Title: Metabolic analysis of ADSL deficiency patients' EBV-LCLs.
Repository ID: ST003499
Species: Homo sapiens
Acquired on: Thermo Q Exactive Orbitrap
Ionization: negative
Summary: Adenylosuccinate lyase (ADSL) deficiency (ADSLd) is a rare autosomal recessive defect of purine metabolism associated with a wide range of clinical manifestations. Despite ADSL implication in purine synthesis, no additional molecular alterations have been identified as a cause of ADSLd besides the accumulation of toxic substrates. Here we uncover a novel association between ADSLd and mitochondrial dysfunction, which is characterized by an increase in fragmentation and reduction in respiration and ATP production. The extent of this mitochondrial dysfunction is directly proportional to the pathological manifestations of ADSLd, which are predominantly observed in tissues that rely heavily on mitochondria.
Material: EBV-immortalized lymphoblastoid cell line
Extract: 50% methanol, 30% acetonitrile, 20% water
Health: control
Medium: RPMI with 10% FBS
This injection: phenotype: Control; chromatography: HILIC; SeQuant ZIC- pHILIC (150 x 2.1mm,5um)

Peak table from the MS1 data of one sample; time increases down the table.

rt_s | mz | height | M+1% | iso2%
417 | 363.972 | 1.3e5 | - | -
417 | 212.839 | 1.3e5 | - | -
417 | 306.013 | 1.1e5 | - | -
417 | 198.023 | 8.6e4 | - | -
418 | 208.845 | 2.0e5 | - | -
418 | 283.030 | 7.0e4 | - | -
420 | 132.954 | 4.2e5 | - | -
420 | 245.043 | 2.8e5 | - | -
420 | 102.020 | 9.1e4 | - | -
420 | 131.957 | 8.0e4 | - | -
420 | 156.078 | 7.0e4 | - | -
420 | 283.069 | 6.1e4 | - | -
421 | 197.808 | 2.8e5 | - | -
421 | 195.811 | 2.4e5 | - | -
421 | 162.839 | 2.2e5 | - | -
421 | 160.842 | 1.7e5 | - | -
421 | 118.952 | 1.6e5 | - | -
421 | 76.959 | 1.4e5 | - | -
421 | 146.046 | 1.4e5 | - | -
421 | 247.040 | 1.1e5 | - | -
421 | 139.015 | 7.6e4 | - | -
421 | 186.077 | 5.4e4 | - | -
422 | 111.020 | 5.2e5 | - | -
422 | 162.041 | 1.7e5 | - | -
422 | 125.900 | 8.2e4 | - | -
423 | 174.829 | 6.8e5 | - | -
423 | 129.056 | 5.6e5 | - | -
423 | 87.009 | 4.0e5 | - | -
423 | 176.826 | 2.8e5 | - | -
423 | 158.082 | 1.1e5 | - | -
423 | 167.071 | 6.9e4 | - | -
423 | 176.843 | 6.2e4 | - | -
425 | 173.829 | 6.0e5 | - | -
425 | 214.783 | 1.1e5 | - | -
425 | 198.892 | 1.0e5 | - | -
425 | 224.013 | 7.5e4 | - | -
425 | 175.826 | 6.2e4 | - | -
425 | 140.934 | 5.9e4 | - | -
425 | 269.212 | 5.8e4 | - | -
425 | 164.072 | 5.7e4 | - | -
426 | 129.092 | 6.9e5 | - | -
426 | 180.926 | 1.7e5 | - | -
426 | 216.781 | 1.1e5 | - | -
426 | 213.784 | 1.0e5 | - | -
426 | 215.782 | 1.0e5 | - | -
426 | 246.898 | 1.0e5 | - | -
426 | 286.891 | 7.2e4 | - | -
426 | 211.786 | 7.0e4 | - | -
426 | 227.129 | 5.5e4 | - | -
427 | 125.900 | 2.2e5 | - | -
427 | 159.103 | 7.0e4 | - | -
427 | 182.923 | 5.9e4 | - | -
427 | 212.786 | 5.8e4 | - | -
428 | 115.040 | 5.7e5 | - | -
428 | 219.164 | 1.1e5 | - | -
428 | 219.184 | 9.8e4 | - | -
430 | 219.185 | 1.2e5 | - | -
430 | 199.134 | 1.1e5 | - | -
430 | 243.062 | 6.4e4 | - | -
431 | 73.030 | 4.6e5 | - | -
431 | 141.067 | 2.7e5 | - | -
432 | 129.092 | 7.3e5 | - | -
432 | 111.020 | 5.6e5 | - | -
433 | 113.025 | 2.8e5 | - | -
433 | 223.798 | 1.6e5 | - | -
433 | 221.800 | 1.3e5 | - | -
433 | 110.000 | 1.2e5 | - | -
435 | 116.929 | 3.9e5 | - | -
435 | 127.897 | 2.2e5 | - | -
435 | 300.009 | 8.7e4 | - | -
436 | 179.056 | 6.1e5 | - | -
436 | 283.078 | 1.6e5 | - | -
436 | 302.007 | 8.4e4 | - | -
436 | 187.109 | 7.7e4 | - | -
436 | 154.037 | 6.6e4 | - | -
436 | 349.162 | 6.4e4 | - | -
437 | 73.030 | 5.0e5 | - | -
437 | 258.982 | 4.6e5 | 9 | 94
437 | 181.070 | 3.7e5 | - | -
437 | 71.014 | 1.6e5 | - | -
437 | 308.013 | 1.4e5 | - | -
437 | 417.189 | 6.3e4 | - | -
438 | 242.052 | 4.1e5 | 8 | -
438 | 169.123 | 7.5e4 | - | -
440 | 125.900 | 4.7e5 | - | -
440 | 202.049 | 3.3e5 | - | -
440 | 76.970 | 3.3e5 | - | -
440 | 225.796 | 9.7e4 | - | -
441 | 102.056 | 6.2e5 | - | -
441 | 96.977 | 3.2e5 | - | -
441 | 242.042 | 1.7e5 | - | -
441 | 360.131 | 1.6e5 | - | -
441 | 348.006 | 9.4e4 | - | -
441 | 108.022 | 7.1e4 | - | -
441 | 297.244 | 6.1e4 | - | -
442 | 219.164 | 9.9e4 | - | -
442 | 413.978 | 9.4e4 | - | -
442 | 315.094 | 8.5e4 | - | -
447 | 277.145 | 5.9e4 | - | -
449 | 211.001 | 2.3e5 | - | -
449 | 126.905 | 1.6e5 | - | -
449 | 136.033 | 1.3e5 | - | -
450 | 190.072 | 5.9e4 | - | -
450 | 219.210 | 5.6e4 | - | -
451 | 80.965 | 3.4e5 | - | -
451 | 227.079 | 1.1e5 | - | -
451 | 128.072 | 6.3e4 | - | -
452 | 102.056 | 6.5e5 | - | -
452 | 114.936 | 1.0e5 | - | -
454 | 78.919 | 2.5e5 | - | -
454 | 123.057 | 1.2e5 | - | -
454 | 94.971 | 6.4e4 | - | -
455 | 222.098 | 1.9e5 | - | -
455 | 109.041 | 5.4e4 | - | -
457 | 115.040 | 5.3e5 | - | -
457 | 99.056 | 2.1e5 | - | -
457 | 219.186 | 1.2e5 | - | -
457 | 93.019 | 7.5e4 | - | -
457 | 183.103 | 7.3e4 | - | -
457 | 179.019 | 6.2e4 | - | -
457 | 324.976 | 5.6e4 | - | -
459 | 157.037 | 7.5e5 | 5 | -
459 | 97.004 | 8.2e4 | - | -
459 | 381.204 | 6.4e4 | - | -
460 | 96.977 | 3.6e5 | - | -
460 | 277.086 | 7.4e4 | - | -
460 | 132.929 | 5.4e4 | - | -
461 | 102.056 | 7.1e5 | - | -
461 | 128.035 | 4.7e5 | - | -
461 | 149.046 | 9.1e4 | - | -
461 | 166.013 | 7.4e4 | - | -
461 | 284.983 | 6.4e4 | - | -
462 | 73.030 | 4.8e5 | - | -
462 | 272.884 | 1.2e5 | - | -
462 | 130.931 | 1.1e5 | - | -
462 | 219.142 | 7.6e4 | - | -
462 | 165.005 | 6.8e4 | - | -
464 | 196.098 | 8.9e4 | - | -
465 | 85.030 | 4.7e5 | - | -
466 | 102.056 | 8.2e5 | - | -
466 | 116.929 | 4.8e5 | - | -
466 | 76.970 | 3.2e5 | - | -
467 | 78.919 | 2.6e5 | - | -
467 | 204.913 | 6.4e4 | - | -
469 | 202.072 | 5.5e4 | - | -
469 | 156.955 | 5.4e4 | - | -
470 | 129.092 | 7.4e5 | - | -
470 | 96.977 | 3.9e5 | - | -
470 | 125.900 | 3.8e5 | - | -
470 | 80.917 | 2.8e5 | - | -
470 | 214.833 | 2.0e5 | - | -
470 | 279.233 | 9.9e4 | - | -
470 | 234.922 | 6.2e4 | - | -
470 | 174.962 | 6.0e4 | - | -
470 | 118.005 | 5.7e4 | - | -
471 | 80.012 | 3.6e5 | - | -
473 | 76.970 | 3.3e5 | - | -
473 | 166.044 | 1.2e5 | - | -
474 | 253.087 | 1.1e5 | - | -
476 | 94.990 | 5.7e4 | - | -
479 | 125.900 | 3.6e5 | - | -
480 | 76.970 | 3.6e5 | - | -
480 | 219.141 | 7.8e4 | - | -
480 | 94.993 | 5.6e4 | - | -
481 | 128.035 | 5.0e5 | - | -
481 | 204.031 | 8.7e4 | - | -
481 | 338.004 | 7.0e4 | - | -
481 | 94.971 | 5.8e4 | - | -
481 | 309.996 | 5.6e4 | - | -
484 | 114.936 | 9.2e4 | - | -
484 | 248.021 | 5.9e4 | - | -
485 | 84.009 | 8.2e5 | - | -
485 | 125.900 | 3.6e5 | - | -
485 | 95.976 | 2.9e5 | - | -
485 | 219.046 | 2.1e5 | - | -
485 | 346.118 | 1.6e5 | - | -
485 | 166.034 | 6.4e4 | - | -
486 | 116.929 | 4.6e5 | - | -
486 | 142.051 | 1.9e5 | - | -
486 | 375.968 | 5.4e4 | - | -
488 | 217.049 | 5.7e5 | - | -
489 | 80.917 | 2.8e5 | - | -
489 | 216.831 | 8.9e4 | - | -
491 | 129.092 | 6.8e5 | - | -
491 | 262.996 | 3.6e5 | - | -
491 | 125.900 | 3.3e5 | - | -
491 | 219.167 | 1.2e5 | - | -
491 | 203.054 | 9.5e4 | - | -
491 | 219.208 | 6.7e4 | - | -
493 | 96.977 | 3.2e5 | - | -
493 | 134.973 | 7.4e4 | - | -
494 | 289.007 | 6.6e4 | - | -
495 | 76.970 | 3.3e5 | - | -
495 | 78.919 | 2.5e5 | - | -
495 | 267.025 | 1.6e5 | - | -
495 | 351.178 | 1.1e5 | - | -
495 | 419.204 | 7.5e4 | - | -
496 | 244.067 | 3.6e5 | - | -
496 | 266.741 | 6.3e4 | - | -
496 | 135.971 | 6.1e4 | - | -
